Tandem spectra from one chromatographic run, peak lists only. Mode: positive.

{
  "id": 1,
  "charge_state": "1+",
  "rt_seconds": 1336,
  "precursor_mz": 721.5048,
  "masses": [380.370, 409.380, 439.379, 579.630, 580.593, 685.628, 688.856, 702.624, 703.692, 704.759],
  "heights": [178, 90, 91, 152, 999, 77, 81, 366, 793, 131]
}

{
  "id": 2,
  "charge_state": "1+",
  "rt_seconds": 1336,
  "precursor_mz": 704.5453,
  "masses": [162.070, 163.964, 164.943, 541.428, 563.575, 685.666, 686.614, 687.687, 688.398],
  "heights": [15, 999, 19, 26, 365, 26, 76, 15, 11]
}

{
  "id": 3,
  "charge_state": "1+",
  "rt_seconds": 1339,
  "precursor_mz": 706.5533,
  "masses": [162.035, 164.046, 165.008, 542.561, 687.739, 688.710],
  "heights": [17, 999, 287, 19, 32, 39]
}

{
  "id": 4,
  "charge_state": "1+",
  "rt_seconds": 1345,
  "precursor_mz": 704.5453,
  "masses": [161.961, 164.061, 165.108, 447.527, 541.551, 563.577, 686.030, 686.747, 704.545],
  "heights": [16, 999, 32, 13, 14, 332, 19, 54, 924]
}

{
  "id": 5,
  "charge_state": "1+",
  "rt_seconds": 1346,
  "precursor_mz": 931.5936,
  "masses": [579.262, 593.275, 594.286, 621.271, 652.287, 653.295, 654.310, 857.556, 871.571, 931.592],
  "heights": [20, 508, 11, 168, 402, 999, 21, 44, 23, 365]
}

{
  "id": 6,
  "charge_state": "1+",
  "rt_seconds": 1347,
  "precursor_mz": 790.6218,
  "masses": [184.024, 185.022, 186.037, 524.422, 746.821, 754.787, 772.782, 773.847],
  "heights": [999, 182, 63, 10, 10, 51, 507, 19]
}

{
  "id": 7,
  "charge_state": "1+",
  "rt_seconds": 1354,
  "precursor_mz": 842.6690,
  "masses": [109.100, 163.149, 184.073, 185.076, 186.079, 491.271, 662.605, 798.672, 824.645, 842.679],
  "heights": [75, 73, 999, 157, 103, 87, 137, 122, 85, 496]
}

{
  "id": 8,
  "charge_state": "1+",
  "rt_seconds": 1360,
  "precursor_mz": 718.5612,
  "masses": [164.071, 555.670, 577.645, 578.737, 699.801, 700.729, 701.766],
  "heights": [328, 13, 999, 11, 28, 59, 10]
}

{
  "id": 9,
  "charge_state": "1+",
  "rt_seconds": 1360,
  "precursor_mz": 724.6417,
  "masses": [380.374, 381.417, 439.523, 454.520, 474.515, 486.541, 488.507, 489.495, 705.770, 706.768],
  "heights": [64, 23, 14, 23, 16, 70, 999, 164, 23, 69]
}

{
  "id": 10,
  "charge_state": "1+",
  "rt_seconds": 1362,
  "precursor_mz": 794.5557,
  "masses": [164.054, 368.237, 378.269, 379.326, 515.397, 516.494, 528.363, 692.648, 758.798, 776.718],
  "heights": [999, 102, 86, 44, 44, 111, 99, 56, 53, 850]
}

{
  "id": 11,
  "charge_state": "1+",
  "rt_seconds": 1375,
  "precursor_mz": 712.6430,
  "masses": [442.393, 460.482, 474.483, 475.473, 488.466, 489.452, 502.488, 693.681, 694.704],
  "heights": [21, 100, 66, 14, 999, 126, 12, 17, 48]
}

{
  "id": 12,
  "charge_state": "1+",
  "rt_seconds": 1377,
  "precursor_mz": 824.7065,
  "masses": [95.085, 109.101, 124.999, 168.078, 184.073, 295.117, 634.370, 788.737, 806.618, 806.768],
  "heights": [20, 30, 23, 67, 999, 16, 16, 22, 50, 44]
}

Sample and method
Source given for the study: soil microbial community
Mass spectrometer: LTQ Orbitrap Velos Pro
Material: arid grassland soil
Time: 90 min after wet-up
Treatment: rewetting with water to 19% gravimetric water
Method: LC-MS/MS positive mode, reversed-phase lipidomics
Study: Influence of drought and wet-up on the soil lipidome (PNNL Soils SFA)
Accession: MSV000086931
